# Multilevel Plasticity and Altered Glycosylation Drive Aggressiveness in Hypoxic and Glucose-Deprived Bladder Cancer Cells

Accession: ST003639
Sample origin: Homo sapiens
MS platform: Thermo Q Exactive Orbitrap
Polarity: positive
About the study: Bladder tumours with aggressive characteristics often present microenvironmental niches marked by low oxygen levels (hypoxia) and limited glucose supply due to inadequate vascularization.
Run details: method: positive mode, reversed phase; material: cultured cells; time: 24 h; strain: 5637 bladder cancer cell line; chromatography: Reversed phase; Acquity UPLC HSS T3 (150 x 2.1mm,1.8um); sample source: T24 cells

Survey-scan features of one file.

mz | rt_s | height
354.2848 | 442 | 1.7e5
128.1436 | 442 | 4.7e4
273.1695 | 443 | 2.6e5
308.1288 | 443 | 1.4e5
252.1271 | 443 | 1.3e5
295.1519 | 443 | 1.3e5
250.1293 | 443 | 1.2e5
290.1960 | 443 | 9.5e4
298.3467 | 443 | 5.7e4
109.0846 | 443 | 4.8e4
293.1534 | 444 | 3.2e5
223.0637 | 444 | 1.8e5
277.1760 | 444 | 9.5e4
337.0748 | 444 | 6.7e4
558.1513 | 444 | 6.3e4
156.9908 | 446 | 2.0e5
115.9644 | 446 | 1.6e5
158.9861 | 446 | 9.4e4
211.1329 | 446 | 6.3e4
111.5412 | 447 | 9.9e4
140.9957 | 447 | 4.9e4
91.0549 | 447 | 4.7e4
253.1798 | 448 | 3.0e5
90.0091 | 448 | 1.4e5
225.1096 | 448 | 9.2e4
197.1174 | 448 | 7.3e4
294.2639 | 450 | 1.9e5
136.0381 | 450 | 1.2e5
314.3415 | 450 | 8.5e4
277.2373 | 451 | 2.6e5
99.0143 | 451 | 1.7e5
368.3523 | 452 | 2.1e5
447.3467 | 452 | 1.0e5
514.4830 | 452 | 8.9e4
98.9952 | 452 | 4.9e4
90.5036 | 452 | 4.9e4
199.9989 | 453 | 8.3e4
195.0200 | 453 | 7.9e4
251.1262 | 453 | 7.1e4
107.0707 | 453 | 5.2e4
158.9812 | 453 | 4.2e4
496.3396 | 455 | 1.6e5
156.9840 | 455 | 1.4e5
453.1673 | 455 | 1.1e5
219.1955 | 455 | 9.5e4
324.2168 | 455 | 8.3e4
238.9431 | 455 | 6.4e4
166.9554 | 455 | 5.5e4
189.1103 | 455 | 5.1e4
81.0536 | 455 | 5.1e4
175.1119 | 455 | 4.8e4
229.8930 | 455 | 4.6e4
197.1537 | 456 | 8.0e4
186.9811 | 456 | 7.4e4
136.0838 | 456 | 4.0e4
136.0050 | 457 | 9.3e4
215.1252 | 457 | 8.9e4
194.0800 | 457 | 4.9e4
159.1574 | 457 | 4.3e4
356.3521 | 459 | 7.3e4
211.1693 | 459 | 7.2e4
538.1626 | 459 | 5.9e4
105.0340 | 459 | 5.8e4
257.9770 | 459 | 5.4e4
130.0435 | 459 | 4.1e4
181.1587 | 460 | 6.9e4
154.9966 | 461 | 1.1e5
263.2004 | 461 | 1.0e5
498.4599 | 461 | 8.3e4
271.1150 | 461 | 7.0e4
114.0592 | 461 | 5.0e4
173.9295 | 461 | 4.5e4
399.7697 | 463 | 2.9e5
239.9665 | 463 | 2.5e5
112.0183 | 463 | 2.1e5
184.9857 | 463 | 1.8e5
255.1954 | 463 | 6.7e4
251.2005 | 463 | 6.2e4
124.0760 | 463 | 6.0e4
74.5313 | 463 | 4.9e4
705.5885 | 463 | 4.4e4
215.1644 | 464 | 4.4e4
152.9472 | 464 | 4.1e4
103.0394 | 465 | 1.3e5
454.2925 | 465 | 6.1e4
129.1276 | 465 | 5.1e4
154.9966 | 467 | 1.1e5
155.5048 | 467 | 5.4e4
169.0090 | 467 | 5.2e4
123.0555 | 467 | 5.1e4
205.1588 | 468 | 4.8e4
288.1601 | 469 | 1.0e5
223.1693 | 469 | 4.6e4
247.2267 | 469 | 4.3e4
267.6470 | 470 | 1.0e5
148.1121 | 470 | 5.5e4
175.0815 | 470 | 4.4e4
148.9747 | 470 | 4.0e4
170.1176 | 472 | 6.0e4
114.4977 | 472 | 4.9e4
130.4919 | 472 | 4.3e4
98.9847 | 473 | 1.2e5
211.1093 | 473 | 8.6e4
102.0378 | 473 | 5.7e4
83.0862 | 473 | 4.3e4
74.0330 | 473 | 4.0e4
214.2165 | 474 | 1.0e5
183.1380 | 474 | 5.1e4
221.1901 | 474 | 5.1e4
309.2058 | 476 | 1.2e5
103.0394 | 476 | 1.1e5
385.9023 | 476 | 8.2e4
151.0754 | 476 | 6.6e4
168.1383 | 476 | 4.6e4
494.4724 | 476 | 3.8e4
536.5185 | 476 | 3.8e4
522.3554 | 477 | 2.7e5
280.6547 | 477 | 1.0e5
147.0917 | 477 | 5.3e4
124.0760 | 477 | 5.2e4
84.1021 | 477 | 4.5e4
90.5495 | 477 | 4.1e4
400.2713 | 478 | 1.4e5
413.2661 | 478 | 8.9e4
178.1590 | 478 | 4.8e4
158.9812 | 478 | 4.7e4
117.0913 | 478 | 4.1e4
454.3890 | 480 | 1.7e5
100.0148 | 480 | 7.1e4
321.2421 | 480 | 5.4e4
296.9713 | 481 | 2.7e5
386.2555 | 481 | 1.0e5
127.0755 | 481 | 1.0e5
313.9608 | 481 | 7.6e4
297.2424 | 481 | 5.5e4
434.3391 | 482 | 6.3e4
282.9047 | 482 | 6.3e4
204.0003 | 482 | 5.8e4
228.2321 | 482 | 5.7e4
400.7729 | 482 | 5.2e4
391.7806 | 482 | 4.5e4
141.1273 | 482 | 4.2e4
136.0651 | 484 | 1.4e5
398.7617 | 484 | 1.2e5
136.0048 | 484 | 9.1e4
162.9737 | 484 | 4.6e4
159.1573 | 484 | 4.2e4
207.1592 | 484 | 4.0e4
287.1980 | 485 | 3.1e5
247.2056 | 485 | 1.2e5
303.1718 | 485 | 7.4e4
299.2215 | 485 | 5.8e4
249.1849 | 486 | 2.8e5
480.3083 | 486 | 2.4e5
271.2264 | 486 | 1.0e5
190.9573 | 486 | 7.0e4
253.2161 | 486 | 6.5e4
136.0162 | 488 | 1.6e5
186.1854 | 488 | 4.3e4
176.1352 | 488 | 4.2e4
438.2978 | 489 | 2.1e5
235.1692 | 489 | 1.6e5
127.0753 | 489 | 8.4e4
167.0703 | 489 | 6.1e4
109.0846 | 489 | 5.9e4
114.1243 | 489 | 4.4e4
186.2217 | 489 | 4.2e4
149.0718 | 489 | 4.1e4
223.1693 | 489 | 4.0e4
136.0642 | 490 | 1.7e5
370.3678 | 490 | 9.5e4
102.0619 | 490 | 7.4e4
123.0490 | 490 | 7.3e4
399.2637 | 490 | 5.5e4
809.5851 | 490 | 5.4e4
538.1628 | 490 | 5.3e4
447.3468 | 490 | 5.2e4
104.1074 | 491 | 2.5e5
280.9931 | 491 | 2.0e5
280.6547 | 491 | 1.5e5
365.1358 | 491 | 1.0e5
412.7774 | 491 | 8.8e4
272.9342 | 491 | 8.5e4
111.0099 | 491 | 5.5e4
116.0531 | 491 | 5.2e4
533.4543 | 491 | 5.0e4
241.2161 | 493 | 8.0e4
164.1264 | 493 | 7.9e4
127.0754 | 493 | 7.8e4
514.4829 | 493 | 6.9e4
482.3605 | 493 | 6.6e4
328.9361 | 493 | 5.4e4
267.1565 | 494 | 3.2e5
151.0965 | 494 | 3.1e5
115.0393 | 494 | 2.0e5
171.1018 | 494 | 2.0e5
107.0707 | 494 | 1.6e5
442.3889 | 494 | 9.6e4
407.2577 | 494 | 5.6e4
483.4409 | 494 | 5.2e4
